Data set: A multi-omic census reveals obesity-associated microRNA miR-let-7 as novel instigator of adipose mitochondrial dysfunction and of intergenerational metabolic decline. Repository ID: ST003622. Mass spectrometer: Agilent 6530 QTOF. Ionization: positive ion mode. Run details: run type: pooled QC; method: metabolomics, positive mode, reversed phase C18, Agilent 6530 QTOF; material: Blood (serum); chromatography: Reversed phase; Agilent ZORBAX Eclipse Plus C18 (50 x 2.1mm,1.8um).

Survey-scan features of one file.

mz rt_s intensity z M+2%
149.121 471 7.2e2 - -
279.153 471 7.0e2 - -
405.299 471 1.0e3 - -
294.938 471 1.0e3 - -
459.282 471 9.2e2 - -
615.953 471 7.6e2 - -
327.192 471 7.0e2 - -
649.448 472 1.0e3 1 -
159.023 472 9.2e2 - -
343.375 472 7.9e2 - -
339.271 472 6.2e2 - -
693.470 472 6.1e2 - -
458.275 472 1.6e3 - -
229.270 472 1.2e3 - -
393.293 472 6.4e2 - -
486.190 472 5.9e2 - -
566.889 472 9.3e2 - -
274.224 472 8.4e2 - -
880.487 472 7.7e2 - -
139.121 472 7.3e2 - -
104.039 472 5.8e2 - -
879.485 472 5.8e2 - -
273.225 473 2.8e3 - -
355.282 473 1.3e3 - -
448.346 473 1.0e3 - -
880.473 473 8.8e2 - -
723.508 473 8.4e2 - -
328.385 473 7.6e2 - -
487.173 473 6.2e2 - -
182.189 473 1.6e3 - -
834.455 473 1.4e3 1 72
407.206 473 1.1e3 - -
482.402 473 8.5e2 - -
102.210 473 8.2e2 - -
771.494 473 5.8e2 - -
145.077 473 2.1e3 - -
261.132 473 1.9e3 - -
147.078 473 9.4e2 - -
878.482 473 9.2e2 - -
637.959 473 7.0e2 - -
352.896 473 6.3e2 - -
212.119 473 5.8e2 - -
417.294 474 1.5e3 - -
434.197 474 8.1e2 - -
216.923 474 1.2e3 - -
136.056 474 1.1e3 - -
159.026 474 9.8e2 - -
577.368 474 7.4e2 - -
558.426 474 6.8e2 - -
215.128 474 5.9e2 - -
227.126 474 2.0e3 - -
561.396 474 1.6e3 - -
509.285 474 1.1e3 - -
271.158 474 9.6e2 - -
426.316 474 8.5e2 - -
144.034 475 9.7e2 - -
242.926 475 9.5e2 - -
469.254 475 7.0e2 - -
131.162 475 6.5e2 - -
200.239 475 6.3e2 - -
517.369 475 2.5e3 1 -
443.218 475 1.3e3 - -
127.109 475 1.1e3 - -
533.346 475 8.0e2 - -
637.465 475 7.0e2 - -
983.706 475 6.5e2 - -
413.311 475 6.1e2 - -
103.131 476 1.7e3 - -
455.300 476 1.4e3 - -
331.210 476 1.0e3 - -
790.424 476 8.7e2 1 81
352.338 476 8.5e2 - -
571.426 476 7.0e2 - -
474.340 476 1.6e3 - -
407.329 476 9.1e2 - -
498.900 476 7.7e2 - -
297.241 476 1.9e3 - -
430.912 476 1.4e3 - -
394.347 476 1.0e3 - -
304.295 476 9.0e2 - -
359.232 476 8.5e2 - -
402.275 476 8.0e2 - -
880.483 476 6.1e2 - -
342.372 477 2.7e3 - -
401.266 477 2.5e3 - -
364.324 477 1.4e3 - -
407.335 477 1.0e3 - -
284.328 477 8.9e2 - -
298.348 477 8.1e2 - -
151.098 477 7.5e2 - -
486.196 477 6.1e2 - -
343.281 477 6.0e2 - -
136.055 477 9.6e2 - -
746.408 477 8.6e2 - -
399.305 477 8.5e2 - -
257.303 477 1.6e3 - -
360.342 477 1.1e3 - -
332.207 477 9.9e2 - -
983.716 477 6.4e2 - -
459.280 478 1.0e3 - -
836.463 478 6.0e2 - -
438.375 478 1.1e3 - -
790.433 478 8.7e2 - -
526.427 478 8.7e2 - -
644.921 478 6.4e2 - -
585.394 479 7.1e2 - -
91.506 479 6.9e2 - -
371.308 479 6.1e2 - -
143.959 480 1.3e3 - -
167.034 480 1.2e3 - -
615.460 480 1.1e3 2 -
607.259 480 1.0e3 - -
251.187 480 8.6e2 - -
418.307 480 7.4e2 - -
376.238 480 6.8e2 - -
522.351 480 6.1e2 - -
341.271 480 1.2e3 - -
392.285 480 9.0e2 - -
333.303 480 8.8e2 - -
590.426 480 8.5e2 - -
256.177 480 8.2e2 - -
664.460 480 7.0e2 - -
398.244 480 6.3e2 - -
978.756 480 5.8e2 - -
405.297 480 1.7e3 - -
186.982 480 1.6e3 - -
144.034 480 9.1e2 - -
570.449 480 8.3e2 - -
748.413 480 8.1e2 - -
496.337 480 7.5e2 - -
679.474 480 7.1e2 - -
288.180 480 6.4e2 - -
115.083 480 5.8e2 - -
480.235 481 2.9e3 - -
130.159 481 2.8e3 - -
350.326 481 2.6e3 - -
57.071 481 2.3e3 - -
128.151 481 2.2e3 - -
485.192 481 1.9e3 - -
405.292 481 1.8e3 - -
426.309 481 1.3e3 - -
571.436 481 1.3e3 - -
810.565 481 1.0e3 - -
663.449 481 1.0e3 - -
159.028 481 1.0e3 - -
279.159 481 9.2e2 - -
767.531 481 8.6e2 - -
482.224 481 7.5e2 - -
309.228 481 7.2e2 - -
760.585 481 6.6e2 - -
106.088 481 6.6e2 - -
644.451 481 6.4e2 - -
370.252 481 5.9e2 - -
394.350 481 1.7e3 - -
615.451 481 1.3e3 - -
239.150 481 1.3e3 - -
593.441 481 1.2e3 2 -
571.427 481 1.2e3 2 -
810.556 481 1.2e3 - -
471.274 481 7.9e2 - -
238.180 481 7.7e2 - -
487.170 481 7.7e2 - -
539.366 481 6.7e2 - -
370.246 481 6.2e2 - -
151.096 481 6.1e2 - -
195.124 481 2.1e3 - -
549.417 481 9.3e2 - -
614.467 481 7.4e2 - -
126.127 481 7.1e2 - -
304.177 481 6.7e2 - -
418.301 481 6.1e2 - -
383.202 482 9.7e2 - -
116.107 482 9.1e2 - -
140.995 482 6.1e2 - -
658.490 482 6.0e2 - -
339.265 482 6.2e2 - -
352.338 482 1.1e3 - -
341.266 483 1.4e3 - -
486.199 483 6.9e2 - -
526.423 483 7.9e2 - -
215.125 483 7.3e2 - -
327.192 483 6.6e2 - -
457.153 483 6.0e2 - -
634.449 484 9.4e2 - -
811.557 484 7.2e2 - -
716.122 484 9.2e2 - -
337.157 484 6.2e2 - -
457.285 484 1.8e3 1 -
392.288 484 9.9e2 - -
271.154 484 9.8e2 - -
481.241 484 7.1e2 - -
352.904 484 5.9e2 - -
399.301 485 1.8e3 - -
331.211 485 9.1e2 - -
263.076 485 2.0e3 - -
694.140 485 8.3e2 - -
167.036 485 6.0e2 - -
159.022 485 1.2e3 - -
746.556 485 6.8e2 - -
356.284 486 7.4e2 - -
702.528 486 7.3e2 - -
213.112 486 6.8e2 - -
974.800 486 6.2e2 - -
273.167 486 1.4e3 - -
332.212 486 6.8e2 - -
333.303 486 6.6e2 - -
771.477 486 6.2e2 - -
941.711 486 5.9e2 - -
136.056 486 1.3e3 - -
329.190 486 1.0e3 - -
135.004 486 9.5e2 - -
624.844 486 7.7e2 - -
590.421 486 6.8e2 - -
429.311 486 1.1e3 - -
243.134 486 9.6e2 - -
473.318 486 9.5e2 - -
393.296 486 8.3e2 - -
658.503 487 8.3e2 - -
383.203 487 1.0e3 - -
420.886 487 9.9e2 - -
573.906 487 7.5e2 - -
529.871 487 5.9e2 - -
663.452 487 1.1e3 - -
873.618 487 6.7e2 - -
1042.792 488 1.2e3 - -
350.331 488 1.0e3 - -
444.327 488 8.5e2 - -
428.258 488 7.6e2 - -
702.863 488 2.3e3 - -
136.051 488 1.2e3 - -
583.877 488 8.6e2 - -
758.004 488 7.1e2 - -
862.604 488 6.9e2 - -
517.364 488 6.6e2 - -
1011.672 488 6.5e2 - -
828.808 488 6.2e2 - -
392.293 488 6.0e2 - -
906.825 488 1.4e3 - -
614.483 488 1.0e3 - -
683.430 488 7.8e2 - -
488.872 488 7.8e2 - -
228.127 488 7.0e2 - -
556.864 488 6.8e2 - -
576.399 488 6.4e2 - -
634.874 489 2.5e3 - -
838.837 489 1.7e3 - -
974.813 489 1.2e3 - -
243.129 489 9.2e2 - -
91.055 489 7.0e2 - -
964.776 489 5.8e2 - -
485.192 489 2.8e3 - -
770.850 489 2.0e3 - -
509.283 489 1.5e3 - -
873.625 489 8.3e2 - -
663.462 489 8.2e2 - -
457.164 489 8.0e2 - -
455.305 489 2.5e3 - -
983.715 489 1.3e3 1 -
487.178 489 9.9e2 - -
270.978 489 9.2e2 - -
969.732 489 7.8e2 1 -
999.700 489 6.4e2 - -
923.810 489 6.2e2 - -
337.167 489 5.9e2 - -
1012.686 489 5.8e2 - -
135.002 490 1.4e3 - -
341.265 490 1.2e3 - -
158.154 490 1.1e3 - -
941.702 490 8.6e2 1 -
923.792 490 7.3e2 - -
855.822 490 6.8e2 - -
991.801 490 6.2e2 - -
561.377 490 6.1e2 - -
955.722 490 5.8e2 - -
379.915 490 1.8e3 - -
331.095 490 1.4e3 - -
651.869 490 1.3e3 - -
515.890 490 1.2e3 - -
570.453 490 1.0e3 - -
271.153 490 9.9e2 - -
719.847 490 9.7e2 - -
486.192 490 9.2e2 - -
303.142 490 7.5e2 - -
329.186 490 7.2e2 - -
425.210 490 6.7e2 - -
305.158 490 1.5e3 - -
575.410 490 1.3e3 - -
526.428 490 1.2e3 - -
639.405 490 1.0e3 - -
394.347 490 8.6e2 - -
456.314 490 8.6e2 - -
437.245 490 7.6e2 - -
685.434 490 7.6e2 1 -
473.332 490 7.2e2 - -
181.949 491 2.7e3 - -
531.384 491 2.0e3 1 -
311.928 491 2.0e3 - -
464.893 491 1.6e3 - -
393.207 491 1.0e3 - -
337.160 491 9.9e2 - -
567.297 491 7.4e2 - -
501.369 491 7.3e2 - -
874.624 491 7.1e2 - -
444.331 492 1.1e3 - -
771.486 492 1.0e3 - -
727.457 492 7.9e2 - -
173.078 492 2.5e3 - -
393.293 492 1.7e3 - -
619.429 492 1.3e3 - -
309.131 492 9.4e2 - -
218.920 493 1.3e3 - -
105.043 493 1.1e3 - -
284.909 493 1.1e3 - -
902.421 493 8.6e2 - -
352.898 494 1.4e3 - -
118.124 494 1.2e3 - -
194.119 495 2.9e3 - -
1008.812 495 1.1e3 - -
872.831 495 1.1e3 - -
352.894 495 1.1e3 - -
940.818 495 9.0e2 - -
636.876 495 6.6e2 - -
509.280 495 6.4e2 - -
718.836 495 1.3e3 - -
132.004 495 8.2e2 - -
491.121 495 6.9e2 - -
215.126 497 2.6e3 - -
786.822 497 1.2e3 - -
833.059 497 1.1e3 - -
485.195 497 1.1e3 - -
854.815 497 1.0e3 - -
990.788 497 9.1e2 - -
1037.009 497 8.0e2 - -
983.718 497 6.6e2 - -
561.110 498 2.8e3 1 -
446.888 498 2.4e3 - -
629.096 498 2.2e3 1 -
514.878 498 2.0e3 - -
765.070 498 1.8e3 1 -
697.087 498 1.8e3 - -
467.168 498 1.4e3 - -
106.951 498 1.4e3 - -
650.850 498 1.4e3 - -
901.047 498 1.1e3 - -
378.900 498 2.2e3 - -
922.793 498 1.3e3 - -
999.690 498 8.7e2 - -
480.238 498 7.4e2 - -
339.158 498 2.5e3 - -
582.865 498 1.4e3 - -
407.145 498 1.1e3 - -
471.272 498 1.0e3 - -
459.276 498 9.9e2 - -
705.321 498 8.2e2 - -
667.476 498 6.7e2 - -
174.937 498 5.8e2 - -
149.128 499 2.7e3 - -
178.120 499 1.4e3 - -
416.266 499 1.0e3 - -
150.117 499 8.1e2 - -
475.137 499 7.8e2 - -
251.186 499 6.9e2 - -
473.267 499 6.8e2 - -
443.205 499 2.8e3 - -
575.124 499 2.3e3 1 -
643.112 499 1.9e3 - -
178.124 499 1.7e3 - -
336.310 499 1.7e3 - -
145.081 499 1.7e3 - -
310.912 499 1.6e3 - -
711.099 499 1.4e3 1 -
172.098 499 9.2e2 - -
779.091 499 8.3e2 - -
455.123 499 7.3e2 - -
102.210 499 7.2e2 - -
609.275 499 6.5e2 - -
434.197 499 2.4e3 - -
106.086 499 1.2e3 - -
380.335 499 1.0e3 - -
171.071 499 1.0e3 - -
274.273 501 2.8e3 - -
331.210 501 2.1e3 1 -
305.300 501 1.3e3 - -
356.352 501 9.8e2 - -
200.236 501 9.8e2 - -
162.113 501 9.7e2 - -
147.110 501 7.5e2 - -
332.332 501 2.3e3 - -
998.692 501 1.0e3 - -
290.269 501 9.6e2 - -
623.455 501 9.2e2 - -
177.112 501 8.3e2 - -
327.195 501 6.9e2 - -
129.101 501 6.7e2 - -
983.712 503 1.2e3 - -
140.068 503 1.1e3 - -
645.462 503 8.6e2 2 -
526.427 503 7.7e2 - -
60.045 503 1.4e3 - -
430.386 503 1.3e3 - -
